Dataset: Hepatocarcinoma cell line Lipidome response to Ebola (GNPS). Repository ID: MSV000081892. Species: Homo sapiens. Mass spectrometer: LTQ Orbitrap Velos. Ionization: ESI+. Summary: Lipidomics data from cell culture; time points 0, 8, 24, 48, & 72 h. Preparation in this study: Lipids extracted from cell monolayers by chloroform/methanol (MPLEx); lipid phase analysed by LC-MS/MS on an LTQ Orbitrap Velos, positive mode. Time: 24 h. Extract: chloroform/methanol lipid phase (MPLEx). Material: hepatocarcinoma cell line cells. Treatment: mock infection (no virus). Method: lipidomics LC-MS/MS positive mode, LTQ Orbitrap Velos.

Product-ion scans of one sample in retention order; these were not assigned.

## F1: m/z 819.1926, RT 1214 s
625.0574,207
677.6026,529
678.6078,189
699.0938,292
713.1313,963
729.1607,487
759.5845,999
760.5759,502
787.1765,357
801.3443,263

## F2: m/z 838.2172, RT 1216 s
184.0970,656
185.0654,114
630.6984,69
652.7036,259
653.6812,999
750.6533,69
751.7658,136
778.8254,85
780.8998,72
821.2350,290

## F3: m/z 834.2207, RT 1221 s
124.9998,39
146.9820,217
184.0736,999
628.5377,69
649.5163,52
650.5206,276
651.5257,50
774.5138,46

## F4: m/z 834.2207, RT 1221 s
184.0936,206
505.1536,37
649.5995,40
650.6462,133
651.6241,45
743.4196,30
773.6033,109
774.6053,999
775.6181,288
817.1557,119

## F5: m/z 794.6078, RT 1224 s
184.0473,759
611.5599,112
651.6377,122
652.6432,996
653.5880,999
735.5385,501
750.5355,38
751.5157,27

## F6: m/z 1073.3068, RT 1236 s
281.0988,188
355.1429,662
356.1103,299
357.1038,189
429.0493,324
430.0734,228
503.1823,315
505.1241,242
1038.5520,371
1039.3547,999

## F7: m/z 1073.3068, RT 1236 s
355.1794,458
356.1188,337
371.2644,155
429.1686,382
430.2257,302
445.2083,145
503.2806,349
504.2609,183
1036.9375,166
1038.3079,999

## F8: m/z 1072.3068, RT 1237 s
281.1544,284
341.0477,228
355.1861,925
371.2310,230
429.1171,747
445.1346,187
503.1935,551
577.2405,193
1035.8744,101
1037.2515,999

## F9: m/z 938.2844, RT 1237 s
225.0430,148
237.0798,682
266.9994,157
281.0518,284
285.0100,402
299.0629,290
341.0181,449
355.0707,999
359.0291,407
429.0893,126

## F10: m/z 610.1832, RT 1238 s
149.0453,149
221.0850,294
239.0956,105
266.9998,85
281.0518,186
285.0103,240
299.0626,155
355.0709,999
400.9857,141
415.0378,111

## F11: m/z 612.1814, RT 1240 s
149.0450,265
221.0846,402
281.0514,203
285.0099,259
287.0069,169
299.0621,160
355.0706,767
356.0710,610
357.0680,999
402.9834,180

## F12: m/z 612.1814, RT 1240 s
221.0764,51
281.0783,49
283.0135,41
355.1108,792
356.0913,724
357.0433,999
371.0864,40
373.0527,52
579.1649,88
595.0557,48

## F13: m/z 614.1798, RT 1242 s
149.0450,343
221.0845,295
223.0813,325
283.0487,224
287.0070,403
355.0708,218
356.0710,353
357.0683,999
358.0684,508
359.0661,487

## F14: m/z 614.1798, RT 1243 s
223.1536,51
283.0924,43
355.1031,228
356.1366,383
357.1024,999
358.0895,574
359.0590,619
373.1058,53
581.1532,109
597.2062,61

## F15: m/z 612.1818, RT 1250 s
149.0450,213
221.0845,378
281.0515,151
285.0099,222
287.0069,193
355.0706,621
356.0706,380
357.0681,999
402.9826,183
417.0342,145

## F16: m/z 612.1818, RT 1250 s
223.2329,28
281.1999,33
283.0514,33
355.1235,571
356.1165,361
357.1243,999
371.2267,31
373.1633,56
579.2363,108
595.1407,66

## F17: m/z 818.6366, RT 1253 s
95.0854,50
184.0736,999
343.1951,48
504.3453,385
505.3498,208
506.3596,174
507.3662,88
526.3310,210
527.3353,92
677.5513,219

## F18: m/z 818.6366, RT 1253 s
184.1201,36
504.3635,120
505.4446,49
506.4262,86
507.3365,25
526.5455,52
633.6435,55
675.8912,146
677.5091,999
760.6546,99

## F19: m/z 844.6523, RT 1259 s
504.3912,56
658.7274,49
659.7023,271
701.5854,30
703.6531,109
784.6510,31
785.6900,58
786.6480,999
801.4145,40
815.0106,29

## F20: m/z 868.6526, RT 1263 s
504.4590,280
530.4022,69
586.3505,110
683.6849,999
781.0284,61
783.6738,554
808.6772,508
809.6251,127
810.7867,890
850.8886,64

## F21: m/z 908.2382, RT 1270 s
149.0451,99
223.0641,200
225.0434,156
266.9996,151
281.0517,364
285.0101,374
299.0623,342
341.0186,332
355.0707,999
359.0291,302

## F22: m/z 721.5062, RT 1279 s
184.1465,662
574.4814,202
575.5631,236
591.4230,347
647.4816,464
661.6304,221
663.8386,274
702.8319,213
703.7216,999
704.7103,231

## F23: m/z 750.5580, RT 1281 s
184.0805,999
185.1235,228
186.1480,30
387.4040,21
625.6691,329
626.7194,184
651.7020,221
652.6787,81
663.6306,140
732.8030,35

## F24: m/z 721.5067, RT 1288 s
184.1261,999
185.1590,321
469.4178,239
578.6062,464
579.6920,227
580.7209,918
591.4724,203
661.6143,369
703.7551,250
704.6473,350

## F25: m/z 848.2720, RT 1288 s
184.0736,685
223.0642,144
266.9992,137
281.0516,290
285.0102,399
299.0624,251
341.0185,399
355.0706,999
359.0291,358
664.5376,171

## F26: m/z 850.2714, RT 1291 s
184.0735,999
281.0508,110
285.0098,183
299.0629,71
341.0178,112
355.0699,359
356.0715,148
357.0697,200
359.0319,90
361.0272,80

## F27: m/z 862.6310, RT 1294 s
184.0501,999
677.6816,45
678.6838,57
679.7208,45
774.2670,20
775.6299,23
801.7733,70
802.7055,473
803.6942,237
844.6150,36

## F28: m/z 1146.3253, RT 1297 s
341.0495,84
355.2027,338
356.1400,181
371.3096,95
429.1357,296
430.1482,137
446.2577,88
503.2353,194
1111.3473,233
1112.4081,999

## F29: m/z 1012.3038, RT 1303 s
281.0862,262
299.0665,108
341.0291,167
355.1156,547
371.1660,135
429.1110,999
445.1903,162
503.1520,708
963.3449,950
977.4339,187

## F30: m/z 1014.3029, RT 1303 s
355.1555,234
429.1585,532
430.2461,328
431.2116,335
503.2528,341
504.1505,302
505.1964,376
964.1255,230
965.2540,999
979.4866,261

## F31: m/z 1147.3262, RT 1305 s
281.0477,274
356.1855,161
398.9371,260
431.3100,388
503.6934,176
1091.1858,185
1097.6759,200
1111.4799,215
1112.1162,277
1113.6174,999

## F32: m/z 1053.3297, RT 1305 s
631.8409,313
768.5009,339
769.5582,254
891.1978,279
965.2348,999
968.5945,636
990.7374,689
994.9824,405
996.6065,262
1035.9707,611

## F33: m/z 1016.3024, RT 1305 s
355.2120,217
357.0850,151
429.2265,311
430.1282,265
431.0920,307
433.1778,174
505.2108,243
506.0779,209
967.1967,999
981.2354,344

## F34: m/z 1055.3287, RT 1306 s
911.0152,276
967.2500,999
970.7475,438
977.6033,332
995.5460,477
996.9144,721
1010.5551,415
1018.6869,315
1020.3055,411
1039.4017,368

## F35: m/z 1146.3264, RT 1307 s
356.1877,304
503.4082,247
784.5886,310
798.6485,402
801.4118,254
816.2917,312
861.6015,381
1047.6003,245
1111.3389,435
1112.3137,999

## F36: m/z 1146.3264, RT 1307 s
429.2710,236
445.3685,353
503.2503,282
822.5523,200
861.5440,236
1013.8390,380
1058.8737,238
1071.5851,243
1085.9016,212
1111.3792,999

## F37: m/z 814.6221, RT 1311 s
184.0496,999
185.0445,178
186.0425,25
629.6063,30

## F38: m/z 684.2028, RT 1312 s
149.0452,323
221.0848,490
225.0434,329
281.0516,190
285.0102,228
341.0184,999
355.0709,750
359.0291,919
400.9855,173
429.0893,444

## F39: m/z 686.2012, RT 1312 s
149.0450,623
221.0847,699
341.0180,999
342.0183,635
343.0159,948
355.0707,703
357.0681,691
359.0289,949
360.0294,545
361.0266,920

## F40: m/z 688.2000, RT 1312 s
149.0451,476
221.0847,420
342.0186,380
343.0160,999
344.0161,423
357.0684,598
360.0295,368
361.0266,835
362.0273,391
431.0876,353

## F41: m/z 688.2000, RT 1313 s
343.0608,142
356.1183,85
357.1066,208
358.1440,103
359.0975,101
429.1424,192
430.1740,359
431.1554,999
432.1298,688
433.1100,717

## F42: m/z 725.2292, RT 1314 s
311.3604,217
601.7427,250
627.7889,200
664.8187,304
681.5826,999
682.7125,466
706.6479,321
707.4679,407
708.1005,189
716.4826,206

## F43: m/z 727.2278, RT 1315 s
364.4173,596
392.3826,386
597.5165,470
639.4373,428
667.4401,999
668.7113,699
691.3704,363
697.2881,353
708.6346,489
709.7208,845

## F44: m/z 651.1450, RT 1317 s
221.0862,460
355.1123,288
407.3033,325
429.1572,329
489.1467,479
521.2709,319
591.2986,629
593.4794,311
632.6182,498
633.5208,999

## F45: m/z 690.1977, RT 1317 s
343.0158,848
344.0162,808
345.0142,999
357.0685,604
358.0690,516
359.0667,657
361.0269,953
362.0270,566
363.0245,909
433.0858,526

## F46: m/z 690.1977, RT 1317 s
343.1562,113
357.0991,164
358.1042,136
359.0939,171
430.1398,104
431.1290,431
432.1316,472
433.1034,999
434.1081,474
435.1035,513

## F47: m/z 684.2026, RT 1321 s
149.0451,318
221.0847,464
225.0433,300
239.0953,175
281.0515,179
285.0102,224
341.0182,999
355.0706,714
359.0290,883
429.0892,395

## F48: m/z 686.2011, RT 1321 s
149.0451,584
221.0847,771
341.0181,936
342.0182,520
343.0160,999
355.0705,638
357.0677,717
359.0287,928
361.0266,858
431.0874,490

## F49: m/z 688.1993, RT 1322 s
149.0452,529
221.0848,453
225.0434,341
343.0156,999
344.0161,359
357.0678,660
360.0292,329
361.0267,872
362.0275,381
363.0240,388

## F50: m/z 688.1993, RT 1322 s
343.1402,122
356.2097,93
357.0895,225
358.2011,91
359.1878,81
429.2279,202
430.2405,298
431.1678,999
432.1533,570
433.1442,808

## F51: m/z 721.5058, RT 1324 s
184.0737,999
278.0085,60
307.1493,67
345.2104,120
362.1964,62
409.3717,61
416.8727,61
495.5388,63
506.3606,127
580.5482,77

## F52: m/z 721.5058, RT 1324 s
184.1133,788
465.4346,502
506.5289,367
575.5148,394
580.6226,445
591.4545,423
597.7610,312
661.6446,724
663.5094,535
703.4943,999

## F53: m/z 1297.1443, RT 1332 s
1161.2283,53
1174.3640,52
1175.2771,316
1248.4720,61
1249.1914,243
1262.5422,205
1263.2421,999
1264.2509,45
1265.1779,145
1281.2848,48

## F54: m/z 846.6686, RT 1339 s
504.4723,41
549.5461,27
661.8186,147
684.1088,28
705.1859,43
705.8080,372
787.5785,76
788.7808,999
808.6537,38
810.6567,39

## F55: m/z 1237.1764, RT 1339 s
1027.0815,92
1100.2485,95
1101.0673,429
1115.1154,253
1188.1794,86
1189.1401,999
1202.5273,166
1203.2047,661
1205.0248,289
1221.0145,155

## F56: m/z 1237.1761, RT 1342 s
1026.1118,51
1099.2526,63
1100.1721,402
1113.2589,58
1114.2050,294
1187.2893,133
1188.1456,999
1202.0746,738
1204.0481,297
1220.2372,151

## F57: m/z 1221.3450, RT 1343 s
341.3386,123
355.1708,186
429.2752,318
430.2568,197
431.2737,139
503.4364,161
504.5374,132
1185.3423,115
1186.6434,156
1187.4860,999

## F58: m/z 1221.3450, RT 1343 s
281.1690,265
370.9760,130
429.1747,895
445.1748,239
503.0968,250
504.1057,270
594.2794,126
1185.5784,788
1186.4340,999
1190.4729,175

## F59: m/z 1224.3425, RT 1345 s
356.1293,411
372.3367,408
430.0411,688
686.7119,448
691.5972,670
818.5051,396
819.7027,425
1179.0310,597
1188.6740,999
1189.4148,542

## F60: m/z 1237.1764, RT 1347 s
1102.3140,467
1115.4241,190
1116.2295,512
1132.1600,672
1189.4877,273
1190.3115,999
1204.1694,581
1206.1295,301
1221.6956,271
1222.4103,301

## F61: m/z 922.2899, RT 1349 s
149.0450,141
223.0637,116
225.0435,118
266.9997,187
281.0517,303
285.0102,470
299.0627,259
341.0185,400
355.0708,999
359.0293,429

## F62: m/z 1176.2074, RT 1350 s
966.2927,140
1039.1500,82
1040.2291,542
1054.3612,242
1070.1196,155
1127.3019,147
1128.2230,999
1144.3280,343
1159.5254,91
1160.2604,588

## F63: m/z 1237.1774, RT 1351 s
1027.1823,148
1101.2296,355
1115.2046,431
1130.5947,187
1131.2473,345
1188.4497,180
1189.2247,999
1203.4471,361
1205.1837,198
1221.3628,362

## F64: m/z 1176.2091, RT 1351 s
951.1877,134
965.1065,189
1039.2495,556
1053.1987,477
1126.4260,173
1127.2727,999
1141.3003,86
1143.3883,317
1158.3788,182
1159.3071,399

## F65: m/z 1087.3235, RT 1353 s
281.2026,255
355.1089,694
357.1969,359
429.0820,417
430.2393,267
503.1274,265
504.2315,269
1038.2883,268
1039.3125,999
1053.3699,305

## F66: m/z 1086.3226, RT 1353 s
281.0105,227
341.0180,183
355.0650,999
429.1876,716
445.1744,151
503.1030,565
577.2001,217
1036.6960,295
1037.3740,644
1051.5095,262

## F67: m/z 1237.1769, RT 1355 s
1026.1396,122
1099.2517,92
1100.1974,466
1114.2809,296
1130.0222,134
1188.1349,999
1202.1796,324
1204.1227,166
1219.1136,67
1220.1152,509

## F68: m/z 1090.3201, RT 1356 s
355.2289,619
356.1938,390
357.1393,608
358.1410,358
430.1640,532
431.2070,798
505.2627,406
1040.4465,671
1041.4302,999
1055.2047,878

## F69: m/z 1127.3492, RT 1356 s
807.8611,120
951.1401,173
965.1923,267
1039.2194,999
1041.0536,104
1066.8457,289
1067.9966,136
1068.7115,104
1108.9459,141
1109.9840,159

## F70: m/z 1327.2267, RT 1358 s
1101.1448,186
1115.2041,245
1189.1930,765
1203.0774,269
1205.2333,271
1221.5372,202
1276.5483,216
1277.3864,999
1292.5653,159
1293.3193,361

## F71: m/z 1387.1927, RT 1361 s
1161.1616,150
1175.2369,137
1191.0938,215
1249.0555,860
1263.2737,210
1265.2198,273
1281.2937,245
1336.1320,108
1337.2045,999
1353.1917,323

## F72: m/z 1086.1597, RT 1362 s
892.2278,20
965.2526,29
966.1736,203
1052.2653,26
1054.1039,999
1054.8291,25
1069.3392,104
1070.2476,692

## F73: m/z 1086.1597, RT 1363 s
965.0850,215
1052.5000,131
1053.2095,999
1067.8097,30
1068.6351,123
1069.2417,755
1071.1846,21

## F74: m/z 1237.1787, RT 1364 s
656.1214,197
832.2948,241
892.2097,197
1027.2164,340
1153.0221,439
1184.8903,223
1189.3613,999
1203.1591,438
1205.1639,879
1221.4408,457

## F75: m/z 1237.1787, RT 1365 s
816.8079,142
831.2053,273
1012.0521,160
1100.1904,285
1114.3259,223
1188.1611,999
1202.4373,566
1204.2604,495
1219.1506,163
1220.2008,795

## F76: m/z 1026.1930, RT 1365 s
149.0451,758
221.0846,436
225.0433,194
400.9854,255
460.9528,303
534.9710,414
594.9375,475
654.9048,329
728.9242,999
742.9752,262

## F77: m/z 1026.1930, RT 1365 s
831.1476,32
905.1885,277
993.1902,999
1009.1372,164

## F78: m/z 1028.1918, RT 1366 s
819.1803,22
833.2610,28
905.4041,22
906.4147,41
907.2230,301
994.5399,156
995.2894,999
1010.4487,36
1011.2980,180

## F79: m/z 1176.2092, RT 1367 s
952.1378,152
965.9458,157
1039.1853,100
1040.1552,344
1054.2830,183
1127.7366,188
1128.3401,426
1141.0350,132
1142.2101,999
1160.2260,427

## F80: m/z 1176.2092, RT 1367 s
951.0468,112
965.1494,131
1039.0491,471
1053.1353,225
1068.9542,44
1127.1334,583
1140.2390,122
1141.1980,999
1143.1449,136
1159.0806,398

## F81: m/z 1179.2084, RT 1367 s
1041.2228,115
1042.1876,417
1056.2714,258
1129.6168,111
1130.3817,453
1143.7140,249
1144.3406,999
1146.3168,163
1161.4657,95
1162.3451,270

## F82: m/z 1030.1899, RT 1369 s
835.1017,22
907.1537,38
908.2228,70
909.1732,216
996.2448,133
997.2217,999
997.9295,30
1012.2375,28
1013.2307,208

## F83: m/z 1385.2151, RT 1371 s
1159.0724,219
1175.2361,327
1247.1538,493
1261.2517,594
1262.2820,185
1263.1157,999
1272.0255,174
1279.0330,987
1335.0693,951
1351.2710,497

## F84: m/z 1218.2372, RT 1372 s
819.1034,999
820.1445,365
826.8948,255
835.8542,248
911.7607,265
1012.9507,269
1096.4894,225
1130.8311,311
1148.2677,282
1158.9395,218

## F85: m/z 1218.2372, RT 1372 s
795.6818,999
812.0130,689
818.7479,647
825.8997,653
835.8678,605
919.5934,667
1130.2634,877
1150.1218,754
1188.5725,621
1200.0006,617

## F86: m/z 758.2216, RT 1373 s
149.0452,666
221.0848,525
225.0434,341
281.0516,999
299.0623,846
341.0183,703
344.9771,208
355.0707,510
359.0292,634
415.0375,637

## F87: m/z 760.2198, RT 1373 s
149.0451,958
221.0847,555
225.0435,368
281.0516,999
283.0490,437
299.0623,782
341.0183,562
343.0161,371
359.0291,505
417.0358,474

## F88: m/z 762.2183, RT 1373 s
149.0451,999
221.0846,520
281.0514,736
282.0518,492
283.0489,811
299.0622,572
301.0594,732
343.0160,675
361.0267,671
417.0353,505

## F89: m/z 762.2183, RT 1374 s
281.0830,666
282.0842,569
283.0696,906
431.1385,611
432.1318,371
433.1598,337
504.2090,371
505.1899,999
506.1580,848
507.1315,957

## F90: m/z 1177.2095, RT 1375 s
953.1667,120
967.1495,103
1041.1859,592
1055.3049,279
1071.4077,79
1129.0746,747
1142.6630,232
1143.2761,999
1145.1982,152
1161.2460,70

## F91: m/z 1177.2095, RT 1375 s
952.1288,125
966.0536,103
1039.0830,102
1040.1146,529
1054.2236,113
1069.9347,218
1128.0468,505
1142.3296,999
1144.2603,131
1160.2080,161

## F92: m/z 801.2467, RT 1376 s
184.0731,999
185.1086,223
659.8422,45
765.8284,21
782.9185,152
783.9629,64

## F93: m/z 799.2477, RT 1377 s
184.0522,999
657.7089,254
658.8250,106
739.7014,80
781.7870,196

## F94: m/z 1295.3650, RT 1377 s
341.0287,120
355.1421,349
356.1448,171
357.2084,120
429.1157,292
503.2007,274
504.2629,175
505.2772,121
1260.4281,326
1261.3901,999

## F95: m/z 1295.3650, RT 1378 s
340.9951,183
355.0950,666
356.1266,205
429.1689,408
430.2076,342
503.2318,222
1258.0098,200
1259.0182,347
1259.7908,541
1260.4381,999

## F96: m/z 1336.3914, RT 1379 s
670.5618,182
719.8943,213
728.6085,301
765.7070,148
835.8005,189
891.9630,289
1165.9772,331
1172.2095,218
1249.4086,999
1271.9741,128

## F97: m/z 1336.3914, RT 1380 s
903.7100,318
1039.0483,585
1132.9535,596
1174.1755,999
1190.9658,330
1239.7394,393
1247.3245,759
1248.2279,745
1292.0607,419
1317.9893,488

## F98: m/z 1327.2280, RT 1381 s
1027.0804,275
1101.1901,407
1115.2963,292
1189.2518,999
1203.1487,537
1205.2668,318
1221.2592,478
1276.7509,447
1277.4366,540
1293.3806,291

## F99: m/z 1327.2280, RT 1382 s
1026.3391,127
1100.1149,400
1114.2625,278
1187.3910,135
1188.2744,641
1202.3062,342
1204.3286,131
1220.2954,356
1276.2947,999
1292.3403,292

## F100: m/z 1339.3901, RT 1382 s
449.0930,353
776.7139,295
848.0784,634
1162.7782,803
1177.5585,618
1193.8085,305
1250.1736,554
1251.3511,999
1255.0660,313
1296.4694,450

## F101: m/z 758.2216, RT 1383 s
149.0451,664
221.0848,497
225.0434,317
281.0515,999
299.0623,845
341.0182,727
355.0706,492
359.0291,630
415.0374,648
429.0892,184

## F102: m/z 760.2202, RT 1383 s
149.0451,999
184.0736,551
221.0846,558
281.0514,973
282.0518,427
283.0490,435
299.0620,840
341.0181,559
359.0290,494
417.0359,503

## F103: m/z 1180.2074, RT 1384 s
969.1060,213
1043.1907,401
1057.1884,183
1073.2738,235
1130.6526,143
1131.3221,599
1144.9882,999
1147.1976,159
1162.4816,305
1163.2314,900

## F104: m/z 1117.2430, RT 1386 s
907.1047,189
981.3229,107
994.5201,189
995.3198,999
1010.4405,100
1011.2727,540
1069.3872,307
1083.3302,131
1085.2953,145
1101.2483,291

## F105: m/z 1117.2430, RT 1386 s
906.1795,156
979.2383,93
980.2787,198
993.2426,197
994.2644,999
1009.7739,154
1010.4005,378
1068.2336,350
1082.3452,141
1100.2349,265

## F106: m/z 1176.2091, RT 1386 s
951.2180,134
952.1126,130
966.2581,213
1039.3201,262
1040.2720,563
1070.3400,161
1128.1063,486
1142.3964,845
1144.2305,268
1160.3652,999

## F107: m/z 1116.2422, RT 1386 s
891.1595,59
905.1003,217
979.0996,234
993.0650,999
1009.1583,597
1066.5151,73
1067.2273,284
1081.1863,212
1083.0277,106
1099.1388,352

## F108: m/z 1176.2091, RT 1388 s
951.1086,412
965.2542,458
1039.1375,536
1069.3286,352
1088.1482,350
1126.5223,330
1127.2360,520
1141.1511,603
1143.2101,458
1159.1566,999

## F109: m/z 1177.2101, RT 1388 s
880.0317,147
892.7667,152
996.2160,174
1049.8409,125
1071.0392,236
1072.1794,378
1130.3000,651
1144.1907,354
1161.3939,394
1162.1970,999

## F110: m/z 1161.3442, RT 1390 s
281.1515,277
341.0891,227
355.2131,302
429.2621,347
430.1263,258
431.2085,262
504.8978,241
985.0540,188
999.9135,175
1113.3712,999

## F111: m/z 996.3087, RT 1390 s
149.0457,381
248.1589,238
281.0522,478
285.0101,317
299.0592,314
341.0170,341
342.3279,221
355.0704,999
359.0286,493
699.8751,224

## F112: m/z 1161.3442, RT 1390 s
342.1252,153
355.1796,192
359.0582,311
429.2035,466
503.3346,147
577.2597,349
637.6799,146
759.5375,336
1073.2880,339
1112.1851,999

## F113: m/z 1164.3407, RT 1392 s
475.3497,673
573.8494,509
733.0275,508
984.2791,459
1041.2378,444
1044.7950,652
1104.9954,999
1118.8762,667
1142.0302,807
1146.9429,699

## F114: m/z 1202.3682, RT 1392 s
483.4690,272
569.3026,192
727.2753,161
740.3691,158
859.1649,168
890.5248,181
1017.8483,226
1035.5959,318
1115.1882,999
1142.4584,248

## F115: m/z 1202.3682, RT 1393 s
824.8951,568
952.1108,347
957.6117,359
976.9820,374
1028.6444,512
1114.1282,535
1117.6996,999
1144.6849,842
1184.2701,414
1185.1072,731

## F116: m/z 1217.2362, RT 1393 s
675.3770,822
819.6967,546
835.6998,654
859.6821,911
933.5338,675
1090.1390,696
1104.2719,541
1175.2719,957
1199.8247,999
1200.7861,753

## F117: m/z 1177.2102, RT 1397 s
644.4818,157
955.2056,171
1012.7303,124
1057.7566,125
1070.1075,429
1088.9899,285
1091.7231,999
1092.8193,403
1141.5471,148
1160.2070,123

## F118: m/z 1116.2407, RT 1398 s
906.1848,152
980.1782,300
994.2189,395
1009.3346,135
1010.2401,515
1068.2283,514
1081.1296,108
1082.2660,999
1084.3434,149
1100.1384,421
